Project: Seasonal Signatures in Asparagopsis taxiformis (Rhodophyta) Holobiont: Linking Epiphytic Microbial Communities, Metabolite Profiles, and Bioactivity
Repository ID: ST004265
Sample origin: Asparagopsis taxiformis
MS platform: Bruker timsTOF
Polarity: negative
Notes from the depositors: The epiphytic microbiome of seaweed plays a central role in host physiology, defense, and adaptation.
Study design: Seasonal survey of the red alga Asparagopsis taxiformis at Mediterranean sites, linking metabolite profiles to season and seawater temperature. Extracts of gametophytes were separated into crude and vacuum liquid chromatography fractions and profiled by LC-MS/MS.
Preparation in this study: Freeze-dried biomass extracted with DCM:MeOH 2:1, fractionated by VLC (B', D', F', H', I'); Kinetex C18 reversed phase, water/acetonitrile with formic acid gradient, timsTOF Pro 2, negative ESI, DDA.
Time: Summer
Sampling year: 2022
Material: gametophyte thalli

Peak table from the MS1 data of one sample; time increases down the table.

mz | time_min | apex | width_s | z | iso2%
443.3537 | 10.46 | 1.4e4 | 8 | - | -
597.3929 | 10.46 | 8.7e3 | 8 | - | -
832.3246 | 10.46 | 4.8e3 | 32 | 1 | -
391.0215 | 10.46 | 4.4e3 | 13 | - | -
126.9051 | 10.49 | 7.3e5 | 168 | - | -
297.2805 | 10.49 | 8.1e4 | 8 | 1 | -
540.2565 | 10.49 | 3.3e4 | 8 | - | -
172.9107 | 10.49 | 3.1e4 | 8 | - | -
554.2720 | 10.49 | 1.6e4 | 6 | 1 | 9
491.3746 | 10.49 | 4.6e3 | 13 | - | -
619.4216 | 10.55 | 1.4e4 | 9 | 1 | -
633.4371 | 10.55 | 1.1e4 | 9 | 1 | -
645.4775 | 10.55 | 9.8e3 | 8 | - | -
329.2887 | 10.59 | 9.6e4 | 47 | 1 | 6
668.3186 | 10.59 | 2.3e4 | 9 | 1 | -
422.8403 | 10.59 | 2.1e4 | 9 | 2 | -
682.3337 | 10.59 | 1.0e4 | 9 | 1 | -
607.4580 | 10.62 | 7.6e3 | 19 | 1 | -
593.4423 | 10.62 | 7.4e3 | 15 | 1 | -
591.4635 | 10.65 | 1.0e4 | 24 | 1 | -
871.5418 | 10.65 | 8.0e3 | 5 | - | -
720.2941 | 10.68 | 9.9e3 | 11 | 1 | -
734.3100 | 10.68 | 5.6e3 | 11 | 1 | -
328.2861 | 10.68 | 5.2e3 | 11 | - | -
519.3912 | 10.71 | 3.3e5 | 99 | 1 | 18
326.2705 | 10.71 | 3.7e4 | 9 | 1 | -
112.9857 | 10.71 | 2.9e4 | 95 | - | -
687.5058 | 10.71 | 1.6e4 | 8 | 1 | 14
493.3898 | 10.71 | 1.5e4 | 9 | 1 | -
507.3697 | 10.71 | 1.4e4 | 9 | 1 | -
641.4996 | 10.71 | 1.3e4 | 8 | 1 | -
479.3743 | 10.71 | 1.3e4 | 9 | 1 | -
736.2889 | 10.71 | 1.0e4 | 15 | 1 | -
282.2806 | 10.71 | 9.0e3 | 11 | 1 | -
659.4929 | 10.71 | 8.7e3 | 11 | - | -
344.2810 | 10.71 | 7.9e3 | 15 | 1 | -
431.3167 | 10.71 | 7.0e3 | 8 | - | -
678.4785 | 10.71 | 6.7e3 | 9 | - | -
605.4782 | 10.71 | 4.9e3 | 47 | 1 | -
679.4747 | 10.74 | 5.6e3 | 9 | 1 | -
732.2944 | 10.74 | 5.1e3 | 8 | - | -
380.7145 | 10.77 | 2.8e4 | 55 | - | -
162.9827 | 10.77 | 2.2e4 | 8 | - | -
118.9184 | 10.77 | 1.7e4 | 92 | - | -
124.9245 | 10.77 | 9.5e3 | 22 | - | -
117.9288 | 10.77 | 8.0e3 | 56 | - | -
126.9221 | 10.77 | 7.5e3 | 22 | - | -
534.3030 | 10.77 | 6.6e3 | 6 | - | -
116.9286 | 10.80 | 6.4e4 | 58 | - | -
547.4226 | 10.80 | 7.6e3 | 103 | - | -
161.1005 | 10.80 | 5.6e3 | 56 | - | -
336.3275 | 10.87 | 1.4e5 | 7 | 1 | -
396.3484 | 10.87 | 1.6e4 | 7 | - | -
621.4375 | 10.90 | 5.9e5 | 7 | 1 | 8
635.4531 | 10.90 | 4.0e5 | 9 | 1 | 9
611.4088 | 10.90 | 1.1e5 | 7 | 1 | 35
575.4322 | 10.90 | 3.4e4 | 7 | 1 | 10
445.3330 | 10.90 | 1.1e4 | 9 | - | -
172.9581 | 10.90 | 4.5e3 | 37 | - | -
654.3030 | 10.93 | 6.9e4 | 7 | 1 | 6
484.3060 | 10.93 | 4.5e4 | 7 | 1 | -
759.5375 | 10.93 | 7.1e3 | 7 | - | -
411.3485 | 10.93 | 4.8e3 | 11 | - | -
611.3301 | 10.96 | 9.9e3 | 48 | 1 | 25
840.4777 | 10.96 | 4.8e3 | 31 | 1 | 58
462.3593 | 10.96 | 4.6e3 | 7 | - | -
864.5209 | 10.96 | 4.4e3 | 30 | 1 | -
403.3252 | 10.96 | 4.1e3 | 96 | - | -
718.3152 | 10.99 | 1.7e6 | 15 | 1 | 6
704.2996 | 10.99 | 1.6e6 | 15 | 1 | 5
312.2914 | 10.99 | 4.4e5 | 15 | 1 | 2
694.2708 | 10.99 | 3.3e5 | 15 | 1 | 35
473.3855 | 10.99 | 2.4e5 | 64 | 1 | 11
509.3623 | 10.99 | 1.7e5 | 26 | 1 | 45
533.4067 | 10.99 | 1.5e5 | 59 | 1 | 14
701.5944 | 10.99 | 1.0e5 | 45 | 1 | 21
677.5500 | 10.99 | 8.9e4 | 22 | 1 | 52
423.0277 | 10.99 | 6.8e4 | 15 | 1 | -
533.3524 | 10.99 | 6.4e4 | 37 | 1 | 18
239.0781 | 10.99 | 3.8e4 | 65 | 1 | 12
641.5737 | 10.99 | 3.5e4 | 36 | 1 | 19
587.3397 | 10.99 | 3.3e4 | 33 | 1 | 51
785.6701 | 10.99 | 3.1e4 | 57 | 1 | 29
409.0121 | 10.99 | 3.0e4 | 15 | 1 | -
598.2757 | 10.99 | 2.6e4 | 15 | 1 | -
653.4594 | 10.99 | 2.6e4 | 20 | 1 | 52
551.3633 | 10.99 | 2.5e4 | 38 | 1 | 22
593.3744 | 10.99 | 2.1e4 | 44 | 1 | 23
453.2714 | 10.99 | 1.9e4 | 51 | 1 | 12
658.2918 | 10.99 | 1.6e4 | 15 | 1 | 15
365.1645 | 10.99 | 1.6e4 | 67 | 1 | 14
578.2695 | 10.99 | 1.2e4 | 13 | 1 | -
482.3853 | 10.99 | 9.6e3 | 11 | - | -
821.6464 | 10.99 | 9.0e3 | 22 | 1 | 58
705.5816 | 10.99 | 8.9e3 | 22 | 1 | 35
638.2885 | 10.99 | 8.6e3 | 15 | 1 | -
505.3904 | 10.99 | 8.6e3 | 8 | - | -
850.5063 | 10.99 | 7.5e3 | 25 | 1 | -
569.3293 | 10.99 | 6.7e3 | 19 | 1 | 52
550.3868 | 10.99 | 6.4e3 | 11 | - | -
729.6262 | 10.99 | 6.4e3 | 41 | 1 | -
710.2658 | 10.99 | 5.9e3 | 11 | - | -
719.5516 | 10.99 | 5.2e3 | 16 | 1 | -
417.3407 | 10.99 | 5.0e3 | 70 | 1 | -
491.3746 | 10.99 | 4.7e3 | 11 | - | -
705.5132 | 10.99 | 4.6e3 | 11 | - | -
804.5007 | 10.99 | 4.5e3 | 26 | 1 | -
627.4838 | 10.99 | 4.4e3 | 9 | - | -
687.5790 | 11.02 | 1.7e5 | 67 | 1 | 22
449.2949 | 11.02 | 4.9e4 | 101 | 1 | -
579.3580 | 11.02 | 3.8e4 | 65 | 1 | 19
557.3626 | 11.02 | 1.3e4 | 6 | 1 | 32
715.4183 | 11.02 | 1.2e4 | 11 | 1 | -
831.6754 | 11.02 | 9.9e3 | 73 | 1 | 40
715.6097 | 11.02 | 9.3e3 | 63 | 1 | 30
501.2917 | 11.02 | 8.9e3 | 9 | 1 | 68
597.3687 | 11.02 | 8.6e3 | 33 | 1 | 24
540.4273 | 11.02 | 7.0e3 | 8 | - | -
761.5784 | 11.02 | 6.9e3 | 48 | 1 | 41
723.4544 | 11.02 | 6.4e3 | 56 | 1 | 30
581.4067 | 11.02 | 6.3e3 | 7 | - | -
549.3835 | 11.02 | 6.2e3 | 52 | - | -
452.0184 | 11.02 | 5.7e3 | 8 | - | -
328.2862 | 11.02 | 5.2e3 | 11 | - | -
762.5390 | 11.02 | 4.2e3 | 11 | - | -
493.3902 | 11.05 | 2.2e5 | 7 | 1 | 6
479.3747 | 11.05 | 1.6e5 | 7 | 1 | 6
617.4828 | 11.05 | 8.8e4 | 76 | 1 | 22
648.3124 | 11.05 | 2.4e4 | 9 | 1 | -
668.3184 | 11.05 | 1.9e4 | 10 | 1 | -
662.3281 | 11.05 | 1.3e4 | 9 | 1 | -
401.3430 | 11.05 | 9.3e3 | 7 | - | -
433.3691 | 11.05 | 9.0e3 | 5 | - | -
419.3534 | 11.05 | 7.4e3 | 5 | - | -
663.4882 | 11.05 | 7.3e3 | 86 | 1 | -
682.3345 | 11.05 | 6.7e3 | 10 | 1 | -
525.3110 | 11.05 | 5.0e3 | 54 | 1 | -
616.4625 | 11.05 | 5.0e3 | 17 | - | -
100.9337 | 11.08 | 6.1e3 | 95 | - | -
311.2961 | 11.11 | 2.6e5 | 7 | - | -
554.4429 | 11.13 | 4.5e3 | 7 | - | -
801.5736 | 11.15 | 5.8e3 | 19 | 1 | -
242.7906 | 11.15 | 4.4e3 | 7 | - | -
564.3455 | 11.15 | 4.3e3 | 5 | - | -
240.7923 | 11.15 | 4.3e3 | 5 | - | -
337.3119 | 11.18 | 3.4e4 | 8 | 1 | -
436.8560 | 11.18 | 1.1e4 | 7 | 2 | -
434.3093 | 11.20 | 3.5e4 | 7 | 1 | -
575.4325 | 11.20 | 3.4e4 | 9 | 1 | 10
602.4648 | 11.20 | 4.9e3 | 12 | - | -
343.0206 | 11.20 | 4.8e3 | 5 | - | -
556.4591 | 11.22 | 4.3e3 | 13 | 1 | -
592.4356 | 11.24 | 5.6e3 | 14 | 1 | 42
529.4633 | 11.28 | 6.8e4 | 28 | 1 | 8
282.2810 | 11.35 | 5.1e4 | 9 | 1 | -
672.2743 | 11.35 | 1.1e4 | 9 | 1 | -
353.3434 | 11.35 | 4.4e3 | 12 | - | -
686.3094 | 11.38 | 3.0e5 | 10 | 1 | 6
676.2801 | 11.38 | 1.7e4 | 11 | 1 | 32
700.3251 | 11.40 | 9.7e4 | 10 | 1 | 5
516.2887 | 11.40 | 1.0e4 | 10 | 1 | -
640.3033 | 11.40 | 6.3e3 | 8 | - | -
476.2763 | 11.40 | 5.1e3 | 11 | 1 | -
154.9477 | 11.64 | 4.6e3 | 39 | - | -
236.9165 | 11.65 | 2.7e4 | 15 | - | -
237.9162 | 11.65 | 4.7e3 | 16 | - | -
238.9126 | 11.67 | 1.5e4 | 14 | - | -
318.8855 | 11.67 | 5.5e3 | 8 | - | -
178.9454 | 11.69 | 5.7e3 | 12 | - | -
376.8566 | 11.69 | 4.2e3 | 13 | - | -
134.8948 | 11.71 | 1.4e4 | 18 | - | -
276.8752 | 11.74 | 7.6e3 | 15 | - | -
136.8919 | 11.74 | 4.8e3 | 18 | - | -
352.8628 | 11.92 | 5.5e3 | 23 | - | -
246.8984 | 11.92 | 5.1e3 | 20 | - | -
118.9518 | 11.98 | 4.9e3 | 19 | - | -
194.9061 | 12.07 | 1.7e4 | 59 | - | -
117.9288 | 12.07 | 8.0e3 | 60 | - | -
116.9286 | 12.09 | 6.4e4 | 60 | - | -
350.8710 | 12.09 | 5.0e3 | 44 | - | -
579.8127 | 12.13 | 4.6e3 | 22 | - | -
718.7623 | 12.15 | 5.4e3 | 26 | - | -
310.8782 | 12.15 | 4.4e3 | 45 | - | -
506.8331 | 12.17 | 1.1e4 | 30 | - | -
367.8834 | 12.17 | 1.1e4 | 24 | - | -
416.8424 | 12.17 | 5.3e3 | 40 | - | -
400.8688 | 12.18 | 4.0e4 | 30 | 1 | -
612.7980 | 12.18 | 1.1e4 | 25 | 1 | -
665.7810 | 12.18 | 4.5e3 | 21 | - | -
141.0170 | 12.18 | 4.4e3 | 120 | - | -
456.8355 | 12.18 | 4.3e3 | 35 | - | -
188.9396 | 12.20 | 3.3e4 | 51 | - | -
440.8612 | 12.20 | 1.6e4 | 31 | - | -
824.7261 | 12.20 | 6.7e3 | 23 | - | -
162.9603 | 12.20 | 4.3e3 | 46 | - | -
294.9044 | 12.22 | 2.4e4 | 39 | - | -
144.9757 | 12.22 | 1.8e4 | 40 | - | -
206.9503 | 12.22 | 1.4e4 | 48 | - | -
347.8872 | 12.22 | 1.2e4 | 26 | - | -
546.8258 | 12.22 | 5.3e3 | 28 | - | -
